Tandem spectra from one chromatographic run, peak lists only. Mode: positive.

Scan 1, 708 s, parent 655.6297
(248.9246 1122), (263.0599 1489), (375.1294 10000), (376.2260 1604), (377.1915 2240), (393.0834 4841), (394.3209 992), (398.2343 2026), (399.1091 1113), (454.2132 3103), (472.2130 952), (572.4119 1125), (636.3823 2196), (638.4935 2198)

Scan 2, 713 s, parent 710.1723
(266.9949 1881), (300.1160 3279), (413.0674 1827), (452.1786 5742), (454.1673 5034), (552.3264 4961), (553.3362 2510), (567.3210 1993), (568.3311 6680), (690.5287 10000), (691.5284 5342), (692.5822 8228), (693.5331 3398), (708.5088 3779)

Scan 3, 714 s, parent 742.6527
(282.1755 1125), (300.1184 1615), (328.1472 1181), (468.1763 1490), (480.2931 2029), (486.2351 2032), (706.5312 4419), (707.5826 2263), (708.5458 2147), (722.5268 5781), (723.4974 4058), (724.5067 10000), (725.5488 4890), (726.5201 2952)

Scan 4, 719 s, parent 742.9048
(282.2133 945), (300.1648 2120), (468.1687 2856), (486.1941 10000), (487.1503 2573), (584.3358 1460), (600.3831 1116), (706.5246 1132), (722.4897 2007), (723.4833 1437), (724.5392 6304), (725.5616 3433), (726.5359 1422), (737.5668 1072)

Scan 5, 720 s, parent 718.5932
(392.1243 2571), (435.1294 2290), (574.3221 7271), (575.3639 2793), (580.3162 1663), (670.5640 1682), (671.5555 2937), (682.3508 2123), (698.4908 3118), (699.4261 4841), (699.5994 1886), (700.5422 10000), (701.5432 4653), (702.5045 3359)

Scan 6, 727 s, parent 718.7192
(267.0965 1494), (306.1953 1688), (324.1215 2761), (391.1275 1866), (392.1528 10000), (393.1639 2172), (418.1875 4626), (419.1909 1420), (435.1418 6318), (436.1144 2150), (478.2650 1552), (699.5091 1747), (700.5519 4749), (701.5351 4199)

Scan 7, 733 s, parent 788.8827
(379.1371 3210), (530.1211 3337), (531.1976 2338), (741.4312 1919), (742.4418 1387), (743.4283 1846), (751.4518 1760), (752.5802 1398), (754.5331 2795), (768.5045 2247), (769.4320 7109), (770.5281 10000), (771.4953 9526), (772.5261 6230)

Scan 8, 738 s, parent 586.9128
(268.1846 2527), (269.1777 521), (270.1599 6099), (271.1514 934), (300.1513 603), (328.1670 5088), (329.1721 905), (508.4225 4429), (509.3983 1848), (526.4055 10000), (527.4059 2991), (550.4049 533), (568.4594 9365), (569.4329 3386)

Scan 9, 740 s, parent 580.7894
(264.1221 1172), (265.1750 590), (282.1509 1816), (283.1497 410), (300.1592 4402), (301.1168 710), (318.1977 1309), (544.4128 841), (545.3536 510), (560.3376 409), (561.3846 1097), (562.4501 10000), (563.4502 3960), (564.4325 650)

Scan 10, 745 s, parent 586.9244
(268.1599 3301), (269.1234 759), (270.1463 4868), (271.1812 1243), (328.1631 5342), (329.1034 1266), (508.3987 4189), (509.3468 1598), (526.3879 10000), (527.4028 2455), (528.4111 587), (550.4283 663), (568.4752 9209), (569.4516 4150)

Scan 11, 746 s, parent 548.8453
(161.0323 623), (282.1040 1649), (283.1207 776), (292.1005 10000), (293.1006 2053), (300.1033 2546), (318.1113 2756), (356.1208 1292), (357.2366 503), (398.2015 2433), (399.2050 1143), (530.4341 1578), (531.3880 1020), (532.3327 1392)

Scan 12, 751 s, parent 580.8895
(284.1238 469), (286.1261 154), (503.4018 197), (520.4147 286), (532.3729 312), (533.4478 167), (544.3824 234), (545.3993 147), (562.4476 10000), (563.4253 4033), (564.3995 1022)

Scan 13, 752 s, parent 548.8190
(236.1784 876), (282.0990 2234), (292.0938 10000), (293.0621 1636), (294.1521 3562), (300.1214 4980), (318.1291 2520), (320.0855 951), (356.1829 2957), (380.2330 1196), (398.1635 2059), (468.2406 872), (530.3768 1978), (532.3656 2939)

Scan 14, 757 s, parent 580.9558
(282.1576 161), (284.1512 623), (286.1100 177), (300.1612 255), (520.4041 156), (532.3732 132), (544.3409 236), (546.3994 100), (562.4629 10000), (563.4006 3977), (564.4287 1288)

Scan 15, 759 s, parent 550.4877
(264.1119 150), (265.1386 208), (282.1647 624), (283.1697 154), (294.1382 10000), (295.1351 1782), (300.1230 2137), (301.1287 314), (514.3607 105), (532.4130 891), (533.4410 512)

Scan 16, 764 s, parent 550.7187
(188.8346 242), (270.1022 285), (282.0837 844), (294.1157 10000), (295.0864 1478), (295.7571 246), (296.1335 353), (300.1178 1653), (301.0754 264), (421.2418 196), (488.3982 258), (515.3665 197), (532.3815 1438), (533.2794 450)

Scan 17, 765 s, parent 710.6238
(300.1127 1305), (342.1395 2649), (356.1592 3582), (377.0791 1176), (431.0668 2725), (454.1620 10000), (455.1927 1680), (664.3474 1465), (665.4263 1222), (690.4668 4248), (691.4791 2910), (692.5372 8525), (693.5148 2583), (694.4692 2360)

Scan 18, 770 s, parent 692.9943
(310.1234 2325), (434.1926 800), (513.2896 3435), (534.3562 963), (552.3184 9009), (553.3522 4749), (554.3494 1015), (566.3744 797), (567.3632 10000), (568.3680 3459), (569.3488 886), (644.5688 738), (674.5421 4910), (675.5388 2273)

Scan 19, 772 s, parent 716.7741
(442.1843 1859), (450.2281 6108), (451.2433 884), (504.3352 3730), (505.2917 1208), (572.5283 856), (680.4907 739), (682.5345 1370), (686.5483 707), (696.5591 1008), (697.5068 768), (698.5320 10000), (699.5276 4319), (700.5923 859)

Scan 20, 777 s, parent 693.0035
(310.0915 1849), (392.1378 1091), (513.2997 2361), (552.3827 10000), (553.3168 2742), (567.3918 7456), (568.4382 2832), (643.4865 1447), (644.5007 932), (672.4969 1262), (673.5393 3975), (674.5734 4031), (675.5292 2255), (676.6238 1398)

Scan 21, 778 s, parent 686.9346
(308.0587 226), (392.2034 327), (457.2957 494), (458.2216 266), (513.2622 267), (543.2959 372), (543.5094 271), (544.2996 556), (638.5281 6323), (639.5403 3179), (640.5309 774), (668.6012 10000), (669.5424 5225), (670.5429 1207)

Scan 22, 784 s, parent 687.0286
(418.1718 482), (457.2307 354), (543.2662 690), (544.3510 536), (638.5334 5728), (639.5160 2583), (640.5730 2211), (641.4912 401), (652.5082 473), (667.6123 693), (668.5620 10000), (669.5615 4805), (670.5595 4631), (671.5309 523)

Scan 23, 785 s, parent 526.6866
(264.1229 122), (270.1488 10000), (271.1516 1427), (282.1853 750), (283.1066 243), (300.1131 2075), (301.0688 475), (508.3498 728), (509.4073 386)

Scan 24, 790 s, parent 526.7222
(229.9902 109), (240.1469 196), (270.1101 10000), (271.1429 1444), (281.9280 214), (282.2619 117), (300.1748 1852), (301.0572 457), (423.1151 231), (465.3623 147), (481.3145 185), (508.3902 774), (509.3360 593)

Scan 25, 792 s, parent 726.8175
(300.1019 503), (318.2079 402), (328.0907 593), (381.1434 1034), (383.1017 2385), (384.0747 547), (385.1067 430), (679.4859 419), (690.5358 3665), (691.5247 985), (707.5427 1190), (708.5374 10000), (709.5715 4163), (710.5405 1705)

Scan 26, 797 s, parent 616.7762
(224.0191 218), (265.1512 218), (282.1186 1477), (283.1600 592), (300.1148 3164), (301.1445 745), (318.1555 453), (338.0842 200), (356.1130 651), (360.1546 10000), (361.1307 2279), (598.4772 1990), (599.4735 581), (600.3727 273)

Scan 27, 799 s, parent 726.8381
(282.1848 1062), (283.0587 1531), (311.2339 3486), (328.1660 1166), (383.0598 845), (427.1142 891), (454.1966 813), (600.2621 1038), (690.4241 1505), (691.5180 2070), (707.4827 2771), (708.5669 10000), (709.6269 4836), (710.5341 6240)

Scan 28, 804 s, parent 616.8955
(282.1224 1650), (300.0977 3838), (301.0255 786), (309.0881 1165), (318.3751 490), (319.0865 687), (332.0756 567), (335.0275 752), (360.1327 10000), (361.1005 2253), (363.9265 398), (598.4442 2749), (599.4164 1058), (600.4958 612)

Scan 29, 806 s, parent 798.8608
(276.0161 409), (351.1212 309), (400.1348 543), (402.1468 549), (736.6049 524), (737.5762 468), (752.5538 1025), (753.5050 403), (754.5859 10000), (755.5655 5430), (756.5620 1615), (766.5151 695), (770.5771 562), (780.5257 499)

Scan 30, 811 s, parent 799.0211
(400.0348 729), (402.1497 898), (503.1857 873), (599.1254 806), (655.4352 724), (730.8663 1073), (752.5199 1096), (754.5430 10000), (755.5389 3157), (756.6890 2223), (765.4721 883), (768.5266 782), (770.6257 1243), (779.5391 919)

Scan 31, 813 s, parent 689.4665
(358.1145 1158), (433.0539 1422), (475.1341 1163), (590.3043 1313), (591.4924 1567), (607.2092 2039), (639.4830 1366), (640.5696 1236), (653.4525 1142), (669.4459 4102), (670.5649 2988), (671.5251 1135), (687.3473 2153), (689.4752 10000)

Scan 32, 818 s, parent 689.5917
(352.9915 3216), (379.1020 3825), (391.0386 10000), (405.0692 4254), (406.9486 4265), (425.1276 4036), (476.1649 7065), (571.2246 6425), (607.0240 3344), (615.4257 4307), (652.3132 4419), (653.4832 3300), (659.3637 4384), (672.2946 3832)

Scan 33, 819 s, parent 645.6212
(335.0284 3743), (390.0775 4278), (489.0563 7438), (521.0266 4370), (527.2784 6647), (535.0319 4945), (564.1902 3969), (591.3884 3724), (598.4471 5195), (603.2972 8266), (615.3555 4607), (626.3226 3490), (627.2493 4083), (629.3997 10000)

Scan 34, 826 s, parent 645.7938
(344.8345 4780), (380.9812 4663), (462.8971 6577), (483.2404 6396), (490.1468 4802), (568.1781 4792), (599.3112 6631), (600.6163 8359), (608.1483 4861), (609.1158 6064), (611.4926 4653), (628.3152 5610), (629.2712 10000), (629.4914 9414)

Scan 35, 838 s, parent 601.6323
(262.8029 6117), (264.9283 3987), (278.9594 3376), (335.0844 4458), (346.8967 4880), (349.0059 3685), (483.0534 4215), (556.3033 4428), (558.2781 3442), (567.2411 8012), (572.2406 4185), (582.1752 10000), (582.4510 8909), (599.3145 7661)

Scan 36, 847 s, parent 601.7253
(255.1488 3845), (305.0530 3228), (359.1159 2905), (380.2174 4343), (406.9281 3701), (464.3051 4053), (520.1482 3164), (521.1838 3179), (527.3691 3438), (543.2102 3103), (575.2719 10000), (582.4593 3550), (583.6013 5479), (584.5277 3564)

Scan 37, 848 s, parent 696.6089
(265.0531 382), (282.1519 2600), (283.1342 920), (300.1293 10000), (301.0909 1094), (438.1029 369), (440.1768 2778), (441.1310 536), (452.1124 280), (678.4277 450), (678.6565 579), (679.6050 368), (680.4342 242), (694.4322 338)

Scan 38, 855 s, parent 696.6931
(282.1288 3635), (282.2714 533), (300.0825 10000), (301.1589 1768), (440.2365 3003), (441.1265 518), (445.0705 3000), (446.0489 664), (447.0782 528), (616.1157 480), (661.5428 795), (677.2579 469), (678.5276 920), (679.5997 467)

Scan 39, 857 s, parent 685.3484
(272.9727 10000), (274.0224 1327), (279.8967 209), (384.8970 210), (401.0636 375), (455.0989 524), (456.1137 273), (483.1477 292), (638.2150 220), (641.4252 209), (649.3344 213), (668.7048 220), (669.4883 212), (683.4515 1948)

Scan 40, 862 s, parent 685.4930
(273.0060 9634), (361.0532 2502), (435.1619 3867), (463.0218 2898), (603.1920 4219), (628.6479 3257), (641.3520 4158), (649.3811 2859), (651.3853 2329), (655.3657 2798), (661.8029 3362), (666.6096 7725), (667.3119 3521), (683.4463 10000)

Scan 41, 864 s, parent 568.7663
(229.8344 1974), (283.1352 3921), (284.2716 3506), (311.1294 6294), (312.1720 10000), (313.1022 3503), (339.0220 2544), (350.0843 5830), (361.0843 2622), (428.1779 3655), (505.3663 3662), (511.1475 1913), (524.7095 3152), (550.9830 4202)

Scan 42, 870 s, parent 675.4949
(335.9596 4482), (388.9911 4126), (390.9593 4709), (392.9398 4512), (418.9824 8726), (462.9908 4875), (497.2405 3860), (541.2424 4863), (557.3247 5645), (594.3584 4700), (616.3663 5928), (620.3119 5229), (658.3041 3999), (673.3734 10000)

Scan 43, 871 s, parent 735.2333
(457.1790 1371), (501.1461 2214), (502.1114 2020), (502.9758 1443), (520.9763 1278), (533.3343 1355), (534.3083 1340), (573.3062 1454), (577.6469 1353), (654.3419 3076), (688.1161 1208), (689.5220 1139), (717.3010 1565), (733.4752 10000)

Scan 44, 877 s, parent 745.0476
(463.0653 215), (464.0835 204), (607.2748 1132), (608.3271 515), (663.3957 10000), (664.3568 3269), (665.3083 775), (665.4778 207), (666.3303 183), (725.6252 196), (737.4077 174), (739.4840 167), (741.5164 171), (743.5367 367)

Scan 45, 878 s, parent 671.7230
(335.0494 2281), (391.0341 1913), (430.9547 1345), (502.2032 1899), (519.2208 1315), (541.2335 2930), (542.2297 5864), (543.2240 10000), (544.2262 4438), (559.2427 4180), (583.3112 5479), (653.3787 5059), (654.3935 6157), (655.3585 1255)

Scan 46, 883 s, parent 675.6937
(262.8806 2722), (335.9821 690), (349.3053 495), (364.3031 645), (372.9602 469), (393.0117 525), (404.0217 490), (418.9956 5093), (419.9163 3889), (541.2224 10000), (542.1172 1855), (543.3954 623), (656.5417 531), (657.3487 1011)

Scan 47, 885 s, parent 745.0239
(463.0290 213), (551.2160 217), (552.1428 150), (607.2911 1498), (608.3065 1011), (609.2393 262), (662.7383 252), (663.3740 10000), (664.3497 3748), (665.3134 935), (734.8049 134), (735.9238 156), (741.6819 230), (743.4717 208)

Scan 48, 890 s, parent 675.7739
(315.9910 5942), (377.0874 6582), (390.9229 10000), (406.1469 5361), (449.1779 6890), (504.0843 8184), (539.0533 5386), (540.9908 5825), (557.2406 7041), (563.2726 6499), (576.3029 4919), (608.1946 8418), (613.3664 5356), (629.3362 4734)

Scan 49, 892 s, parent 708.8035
(552.1750 149), (607.3012 2776), (608.3101 1755), (609.2345 332), (639.5802 173), (662.4837 151), (662.8748 152), (663.4052 10000), (664.3244 3633), (665.3703 695)

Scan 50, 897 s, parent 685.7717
(273.0216 4595), (300.0978 7036), (346.8354 8857), (354.2718 5693), (428.3051 4688), (429.1530 6865), (520.8030 4709), (531.2092 3994), (619.1962 7046), (640.2771 6016), (641.1833 4014), (655.5675 10000), (666.5020 8677), (667.3761 7002)

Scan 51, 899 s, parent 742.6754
(463.0892 197), (543.3031 113), (607.2937 1533), (608.2451 964), (663.3632 10000), (664.3405 3567), (665.4906 184), (722.3282 108)

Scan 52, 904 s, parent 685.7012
(272.9343 10000), (275.0372 1931), (398.9599 2236), (405.0578 2379), (424.1172 1859), (429.1707 4221), (431.0161 3662), (436.2717 2043), (483.5861 2744), (655.3151 5029), (655.6351 2263), (666.5070 2891), (667.3120 2742), (668.8268 1975)

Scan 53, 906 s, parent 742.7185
(317.9904 157), (342.9283 149), (463.1125 381), (464.0963 202), (607.2969 1589), (608.2776 1163), (609.3513 179), (663.3754 10000), (664.0209 150), (664.4048 3254), (665.4211 415), (722.8660 154), (725.4189 176), (740.5304 205)

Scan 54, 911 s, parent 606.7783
(229.2407 855), (265.1018 1130), (280.8911 793), (291.1159 1014), (326.1144 1411), (350.1196 10000), (351.0683 3037), (433.1646 964), (544.3354 868), (562.4889 4294), (564.4747 1553), (588.5548 1060), (589.3942 1731), (589.7198 745)

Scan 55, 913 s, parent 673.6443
(334.9559 2971), (463.1476 955), (501.1706 4180), (502.2817 980), (519.2119 10000), (531.2019 1815), (533.3033 1147), (543.2046 948), (601.3484 1951), (619.1951 1439), (637.3924 1565), (655.4148 5962), (656.3724 1134), (656.5847 984)

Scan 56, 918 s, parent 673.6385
(325.0614 3513), (391.0515 3088), (543.2119 9204), (545.3524 5762), (561.3259 3450), (601.4005 9048), (602.3020 5962), (619.1691 4180), (637.4355 10000), (638.2546 3325), (639.4153 3782), (644.5534 3159), (655.4906 7139), (656.4297 7275)

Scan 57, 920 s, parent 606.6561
(315.2408 2944), (317.1156 3359), (350.0433 10000), (351.0646 4001), (400.1156 2996), (523.1312 5186), (533.3678 2103), (551.1157 2859), (552.2688 2208), (562.0233 2460), (564.4299 2256), (565.2802 2712), (570.5535 1882), (588.4498 2778)

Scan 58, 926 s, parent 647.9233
(335.0013 3054), (391.0443 2394), (518.3011 7271), (519.2740 5479), (521.3280 2290), (535.1387 1548), (559.2606 7637), (560.2181 2896), (561.3768 1343), (565.2449 2306), (601.5010 1755), (629.4298 10000), (630.3720 6958), (631.2984 1746)

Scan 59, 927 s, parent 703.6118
(248.9244 4734), (252.8654 3118), (349.0218 2805), (388.9542 10000), (389.8864 5210), (392.0663 2832), (418.9474 3926), (446.9529 2810), (448.0214 2913), (483.0535 2418), (569.2291 2810), (577.3030 2452), (685.2808 5352), (701.4219 2698)

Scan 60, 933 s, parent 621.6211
(220.9904 7489), (279.9907 8830), (297.9598 5339), (305.0532 4105), (337.7719 4877), (367.0464 9446), (383.1502 5756), (434.1467 8034), (458.3034 5132), (575.1800 5242), (584.2103 4340), (585.2717 5136), (587.6025 5906), (603.1216 10000)

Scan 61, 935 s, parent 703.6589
(220.8130 3787), (282.1157 3743), (283.0373 4036), (448.1780 3149), (451.4978 5156), (461.0531 4604), (495.2404 5771), (503.1300 9590), (551.3329 5020), (624.6218 6787), (661.5845 6265), (684.4481 10000), (685.2974 8130), (687.4851 4917)

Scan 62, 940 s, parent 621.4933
(226.8657 6025), (227.0739 4822), (274.9280 3149), (366.2433 8887), (454.8983 2642), (457.2750 2651), (458.2073 4978), (476.2721 3105), (479.0856 5938), (497.2720 3655), (539.0536 3428), (602.3907 9453), (603.5007 10000), (619.5794 7637)

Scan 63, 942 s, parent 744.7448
(334.8343 822), (462.9966 773), (487.1156 635), (544.1663 825), (602.3655 1083), (610.3660 897), (663.4333 1647), (664.3815 10000), (664.6659 914), (665.4684 3254), (699.4217 792), (700.7095 1010), (709.7408 815), (727.3506 812)

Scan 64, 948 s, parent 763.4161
(546.2726 135), (547.0341 115), (547.2966 121), (560.8691 234), (561.2968 380), (562.2482 202), (663.4506 266), (680.5952 321), (681.4005 10000), (682.3152 4521), (683.3975 1101), (684.4875 310), (758.4732 211), (759.5900 341)

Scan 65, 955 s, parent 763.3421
(281.0844 698), (339.2095 1403), (482.2639 1901), (546.4907 689), (595.2422 702), (680.3031 751), (681.3927 1819), (682.3884 10000), (683.3870 1714), (684.1782 999), (684.4668 1340), (691.7094 1588), (718.5060 1238), (761.5319 693)

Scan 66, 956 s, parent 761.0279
(239.0217 472), (356.9594 441), (463.1154 534), (547.3988 1051), (561.2384 2573), (663.3502 941), (672.3896 1844), (673.4763 898), (680.3427 475), (681.3043 10000), (682.3618 6548), (683.2727 605), (736.0400 560), (743.6779 659)

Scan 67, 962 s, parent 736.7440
(275.9875 1213), (280.1271 1665), (456.1370 3804), (474.2267 2151), (480.1320 1808), (511.4128 1141), (538.3798 10000), (539.4098 3494), (556.4030 5898), (557.5134 2438), (558.3600 2327), (574.4067 2749), (575.3121 2238), (718.4889 1121)

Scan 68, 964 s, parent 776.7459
(346.0099 878), (462.9531 754), (476.0537 430), (496.1402 10000), (497.1545 2034), (506.1105 1624), (524.1605 2234), (596.4623 1705), (614.4547 3096), (615.4454 1212), (693.4941 384), (758.5197 6318), (759.5087 3081), (760.4194 854)

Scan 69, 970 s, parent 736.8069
(259.1586 1567), (276.1788 2141), (280.1271 1691), (456.1721 2314), (474.2442 1385), (480.1954 1993), (510.4610 1172), (538.3387 10000), (539.3551 5073), (540.4191 917), (556.3935 9282), (557.4252 2795), (558.4484 3057), (574.4451 3428)

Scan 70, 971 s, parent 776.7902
(346.0914 1653), (393.9845 868), (463.0105 1613), (496.1418 9443), (497.1574 2974), (506.1439 1406), (507.1935 1104), (524.1866 2603), (525.1082 850), (596.4529 3218), (597.3466 745), (614.4360 4907), (758.5276 10000), (759.5741 2715)

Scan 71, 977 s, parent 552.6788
(211.1470 649), (212.9731 666), (235.0135 624), (372.9618 1925), (374.0291 1205), (399.9770 718), (411.9850 5527), (413.0115 878), (426.0677 631), (427.0326 10000), (428.0609 4800), (534.0920 628), (536.4906 677), (550.4957 602)

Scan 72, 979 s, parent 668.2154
(340.1494 2346), (388.9287 2252), (423.0220 5576), (428.2392 1843), (586.3086 8818), (587.1007 9653), (587.3306 10000), (588.4300 2047), (610.4213 3481), (611.2901 3044), (621.1481 2480), (648.9595 2595), (650.4002 1876), (651.5563 2571)

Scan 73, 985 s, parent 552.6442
(159.9593 2112), (270.1120 2032), (298.2626 9111), (299.2440 3264), (311.1466 2524), (357.9906 2422), (372.9034 4485), (393.0231 3823), (411.9991 3787), (413.0405 2942), (427.0463 10000), (428.0769 3628), (464.0849 1998), (536.9917 3364)

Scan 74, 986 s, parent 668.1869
(226.8657 4409), (301.0218 2487), (389.1285 2095), (412.0534 2247), (433.1502 10000), (466.3034 2495), (540.3660 2180), (586.2717 2314), (587.3592 2893), (588.2291 2683), (595.1767 2494), (650.5676 2571), (651.3749 2629), (666.3185 4744)

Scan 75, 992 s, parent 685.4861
(271.0867 6196), (331.0531 8164), (332.9560 4561), (391.0215 4006), (407.1333 6089), (425.3029 5884), (427.1467 7109), (515.3242 3599), (597.4797 3640), (605.2146 9844), (607.2721 4006), (640.3351 4226), (667.4008 10000), (670.3480 6196)

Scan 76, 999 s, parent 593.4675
(175.1160 944), (235.0532 1605), (294.2335 1334), (299.1465 1028), (327.0294 941), (336.1368 10000), (337.0265 882), (337.3288 1766), (339.0845 984), (342.2092 922), (514.9594 1004), (573.9908 898), (574.4972 2340), (575.6553 1683)

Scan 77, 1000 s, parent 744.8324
(309.2071 598), (317.8351 618), (451.0223 622), (463.1511 1361), (476.2411 687), (495.1783 715), (608.2668 2119), (661.3970 582), (663.3019 2708), (664.3033 10000), (664.8894 1152), (665.3556 3079), (702.4055 653), (743.2806 867)

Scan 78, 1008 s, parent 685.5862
(217.2093 4551), (283.1781 9980), (300.8973 5591), (314.8653 4888), (367.9313 5835), (379.2718 6885), (392.1467 5059), (616.4693 4727), (617.4554 5806), (641.0219 4636), (649.6155 5078), (651.3031 6304), (667.5002 5952), (683.5598 10000)

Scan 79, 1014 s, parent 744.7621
(352.8719 2886), (368.8036 3818), (439.1179 2629), (487.0847 2496), (504.9278 2542), (600.5217 2920), (642.3336 2559), (664.3068 10000), (665.3322 5728), (672.4601 3394), (699.5234 2778), (712.0886 3052), (726.4479 2769), (727.3348 3333)

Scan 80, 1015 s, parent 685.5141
(237.8769 5220), (250.8658 4812), (284.0307 9419), (371.0223 5254), (393.0845 6099), (405.9591 5513), (522.1470 6274), (622.4611 8330), (639.2670 7471), (666.4021 5454), (666.5986 9751), (667.2914 7549), (668.5117 10000), (683.4031 7236)

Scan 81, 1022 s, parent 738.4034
(259.0822 3521), (276.0791 4036), (277.0121 989), (300.2231 809), (396.1371 1267), (480.2370 1433), (482.3914 896), (538.4799 765), (558.4596 10000), (559.4213 4294), (560.3585 1455), (576.4171 2649), (577.2900 864), (736.4062 1406)

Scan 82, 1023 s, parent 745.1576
(253.0844 3728), (264.9907 3154), (326.9279 3250), (463.0002 4197), (573.2656 5771), (602.3431 5962), (603.2234 5591), (603.5794 4617), (604.4058 5576), (664.3459 7583), (725.6277 3889), (725.9039 5381), (727.4152 10000), (743.3957 4109)

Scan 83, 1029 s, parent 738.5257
(259.1006 1218), (276.1853 3447), (277.0269 1135), (294.0650 1300), (326.0533 516), (396.2039 558), (480.1975 1035), (556.4781 599), (558.4261 10000), (559.3922 2283), (560.3658 1940), (561.3865 669), (576.3900 2610), (577.3479 1337)

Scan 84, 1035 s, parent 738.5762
(259.1140 4045), (260.0077 1000), (266.0843 1008), (276.1367 3708), (277.2206 1449), (396.1822 1184), (558.3564 10000), (558.5076 1748), (559.3563 4543), (560.4867 1550), (561.4801 2847), (576.4821 3386), (577.3317 2944), (655.2057 1284)

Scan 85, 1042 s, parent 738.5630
(259.1062 2157), (276.0111 3342), (276.1542 1461), (277.1551 827), (396.0978 773), (539.3692 1025), (558.3737 10000), (559.4912 2559), (560.4533 2023), (576.4580 3757), (576.8198 755), (577.4938 1526), (701.2415 757), (721.3602 724)

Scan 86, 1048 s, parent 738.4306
(259.0921 3027), (276.1829 10000), (277.1975 2546), (320.2093 3062), (539.4763 2822), (558.4602 8911), (559.4916 3337), (560.4435 3979), (575.3400 4700), (576.2464 1954), (576.4819 2280), (720.5212 2019), (721.1146 2023), (722.4787 2764)

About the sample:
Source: Fungi
Acquired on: amaZon X
Preparation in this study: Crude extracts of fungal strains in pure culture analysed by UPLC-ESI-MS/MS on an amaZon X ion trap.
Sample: method: UPLC-ESI-MS/MS, amaZon X; setting: root endosphere isolate; material: crude extract of pure fungal culture
Project: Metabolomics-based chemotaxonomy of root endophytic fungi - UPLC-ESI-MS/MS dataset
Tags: Endophytes, Fungi
